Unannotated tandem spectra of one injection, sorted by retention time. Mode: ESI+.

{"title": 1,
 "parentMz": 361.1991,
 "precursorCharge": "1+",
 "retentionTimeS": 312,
 "mz_values": [70.0656,72.0811,185.0965,255.1743,361.1988],
 "intensity_values": [92,178,47,101,1000]}

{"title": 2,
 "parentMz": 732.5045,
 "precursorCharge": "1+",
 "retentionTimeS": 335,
 "mz_values": [60.0449,86.0967,282.2784,300.2901,318.3004],
 "intensity_values": [589,43,201,189,1000]}

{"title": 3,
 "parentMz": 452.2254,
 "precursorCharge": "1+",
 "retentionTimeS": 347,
 "mz_values": [62.0604,69.0703,280.2643,311.2580,335.1463,411.1980,429.2096,430.2125],
 "intensity_values": [221,46,90,1000,122,402,631,44]}

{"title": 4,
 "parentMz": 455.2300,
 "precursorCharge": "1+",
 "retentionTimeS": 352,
 "mz_values": [317.1784,335.1895,336.1927,353.2010,358.2063],
 "intensity_values": [330,1000,85,268,40]}

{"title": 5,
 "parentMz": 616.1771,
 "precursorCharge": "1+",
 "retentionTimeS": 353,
 "mz_values": [153.0753,313.2765,498.1515,557.1657,616.1765],
 "intensity_values": [63,103,85,493,1000]}

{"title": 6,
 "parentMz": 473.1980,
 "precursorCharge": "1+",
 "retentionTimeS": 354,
 "mz_values": [50.0238,74.9484,154.9417,172.9524,184.0736,210.9685,228.9789,239.0067,319.1957,337.2054,411.4117,455.1876,473.1982],
 "intensity_values": [43,51,104,383,71,124,295,60,359,319,63,136,1000]}

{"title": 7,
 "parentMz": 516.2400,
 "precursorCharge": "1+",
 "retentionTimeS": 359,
 "mz_values": [104.1072,154.9417,172.9528,210.9682,228.9792,319.1933,337.2059,455.1872,457.2336,473.1985,474.2053],
 "intensity_values": [188,112,189,152,188,157,153,404,104,1000,48]}

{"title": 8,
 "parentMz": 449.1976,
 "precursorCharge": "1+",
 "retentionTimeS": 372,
 "mz_values": [63.9405,95.0851,136.9315,154.9418,172.9524,174.0251,181.1786,190.9628,210.9681,213.9785,228.9788,337.1489,391.2482,431.1877,449.1966],
 "intensity_values": [44,50,69,418,900,60,56,362,517,63,405,58,109,85,1000]}

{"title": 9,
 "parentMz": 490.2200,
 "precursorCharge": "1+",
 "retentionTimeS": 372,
 "mz_values": [154.9423,172.9526,190.9631,210.9675,228.9795,246.9886,367.0053,431.1842,448.0997,449.1983,450.1985,467.2103],
 "intensity_values": [199,413,88,291,261,62,40,47,41,1000,67,57]}

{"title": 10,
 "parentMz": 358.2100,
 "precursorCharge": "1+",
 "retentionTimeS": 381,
 "mz_values": [317.1787,335.1895,336.1937,353.2010],
 "intensity_values": [372,1000,78,234]}

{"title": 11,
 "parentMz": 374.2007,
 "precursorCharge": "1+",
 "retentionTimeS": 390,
 "mz_values": [151.0762,331.1365,333.1780,346.3884,351.1853,352.1870,369.1974],
 "intensity_values": [58,55,422,49,1000,80,288]}

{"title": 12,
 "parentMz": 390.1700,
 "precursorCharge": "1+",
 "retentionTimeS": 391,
 "mz_values": [149.0237,205.2284,226.9702,349.1472,367.1581],
 "intensity_values": [103,81,74,1000,673]}

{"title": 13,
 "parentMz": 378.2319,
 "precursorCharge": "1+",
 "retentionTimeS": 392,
 "mz_values": [241.1113,243.0910,259.1214,319.1940,337.2055,338.2091,355.2167],
 "intensity_values": [199,114,158,349,1000,73,666]}

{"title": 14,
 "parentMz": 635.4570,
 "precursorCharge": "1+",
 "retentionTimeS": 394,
 "mz_values": [243.0906,261.1014,319.1944,337.2050,338.2112,355.2157],
 "intensity_values": [203,57,216,1000,144,696]}

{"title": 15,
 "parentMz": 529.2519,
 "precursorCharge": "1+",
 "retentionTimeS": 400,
 "mz_values": [72.0966,109.8552,109.9111,198.9746,226.9412,236.7541,263.8164,437.2040,465.1711,498.5677,529.2488],
 "intensity_values": [57,60,57,1000,144,64,77,583,71,72,125]}

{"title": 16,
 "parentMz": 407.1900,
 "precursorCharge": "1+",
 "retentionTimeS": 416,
 "mz_values": [329.1200,331.1356,333.1512,334.1543,407.1890],
 "intensity_values": [63,109,1000,138,44]}

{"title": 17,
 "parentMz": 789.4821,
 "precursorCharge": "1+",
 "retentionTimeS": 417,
 "mz_values": [317.1793,318.1819,335.1891,391.2169],
 "intensity_values": [1000,80,226,220]}

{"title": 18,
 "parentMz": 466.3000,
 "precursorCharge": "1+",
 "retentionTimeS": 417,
 "mz_values": [95.0855,155.0108,194.1279,313.2739,317.2453,318.2472,466.3057],
 "intensity_values": [41,136,81,174,875,42,1000]}

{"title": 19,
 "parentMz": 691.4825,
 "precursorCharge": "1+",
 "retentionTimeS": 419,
 "mz_values": [317.1803,321.2099,339.2214,340.2230,357.2319,375.2427,691.4802],
 "intensity_values": [190,425,1000,96,624,75,78]}

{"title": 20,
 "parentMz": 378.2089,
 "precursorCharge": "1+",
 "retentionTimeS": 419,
 "mz_values": [333.1519,335.1672,337.1827,338.1866,353.1768,355.1928,356.1971,378.2112],
 "intensity_values": [86,474,1000,107,71,587,68,103]}

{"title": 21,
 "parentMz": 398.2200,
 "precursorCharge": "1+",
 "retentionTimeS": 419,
 "mz_values": [131.0003,174.9903,185.0113,189.0060,191.0015,199.0265,203.0213,213.0425,215.0579,217.0554,271.0845,273.0798,289.0942,299.1155,338.1867,339.1850,356.1975,375.1861],
 "intensity_values": [225,529,360,1000,203,260,557,188,510,275,475,201,229,397,415,376,222,233]}

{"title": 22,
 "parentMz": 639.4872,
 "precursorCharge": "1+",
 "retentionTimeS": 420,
 "mz_values": [321.2101,339.2213,340.2253,357.2320,358.2359,375.2416,639.4868],
 "intensity_values": [393,1000,82,691,69,53,117]}

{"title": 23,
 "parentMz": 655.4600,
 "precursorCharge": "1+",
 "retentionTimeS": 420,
 "mz_values": [96.9575,333.3317,335.1672,336.1779,337.1828,338.1854,355.1944,378.2111,639.0242],
 "intensity_values": [45,57,68,272,1000,84,600,91,57]}

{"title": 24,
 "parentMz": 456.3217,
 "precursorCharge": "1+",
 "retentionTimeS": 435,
 "mz_values": [65.0107,321.2767,322.2790,456.3212],
 "intensity_values": [39,495,47,1000]}

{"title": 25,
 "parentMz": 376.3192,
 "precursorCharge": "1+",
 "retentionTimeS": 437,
 "mz_values": [65.9075,77.8707,333.1537,335.1672,376.3188],
 "intensity_values": [32,33,46,357,1000]}

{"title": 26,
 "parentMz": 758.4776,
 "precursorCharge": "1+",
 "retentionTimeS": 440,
 "mz_values": [252.0816,328.1477,330.1645,331.1726,332.1751,348.1743,374.1924,404.2021],
 "intensity_values": [58,47,173,1000,128,40,53,251]}

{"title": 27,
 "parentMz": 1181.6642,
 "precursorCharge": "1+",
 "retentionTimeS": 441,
 "mz_values": [63.9759,70.8881,121.9104,127.1121,198.8573,331.1721,335.1688,366.6516,435.0930,437.1095,469.5515],
 "intensity_values": [59,56,60,68,68,1000,406,70,294,154,68]}

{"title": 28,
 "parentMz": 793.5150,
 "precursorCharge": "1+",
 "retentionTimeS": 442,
 "mz_values": [319.1946,320.1981,337.2053,338.2078,360.2225,393.2319,439.2382],
 "intensity_values": [832,41,1000,68,62,397,68]}

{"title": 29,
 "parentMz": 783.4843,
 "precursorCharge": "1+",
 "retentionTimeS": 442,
 "mz_values": [319.1943,320.1998,337.2052,338.2088,360.2213,393.2316,429.2087],
 "intensity_values": [813,43,1000,47,40,422,106]}

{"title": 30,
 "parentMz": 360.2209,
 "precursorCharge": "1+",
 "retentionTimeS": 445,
 "mz_values": [91.0543,268.3012,319.1947,337.2054,360.2212],
 "intensity_values": [164,40,738,1000,53]}

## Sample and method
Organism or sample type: Mus musculus
Mass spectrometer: Q Exactive
Method: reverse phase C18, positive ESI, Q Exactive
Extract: methanol-water (1:1)
Data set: ABX 3D Mouse Plates 1-16
Keywords: 3DMouse
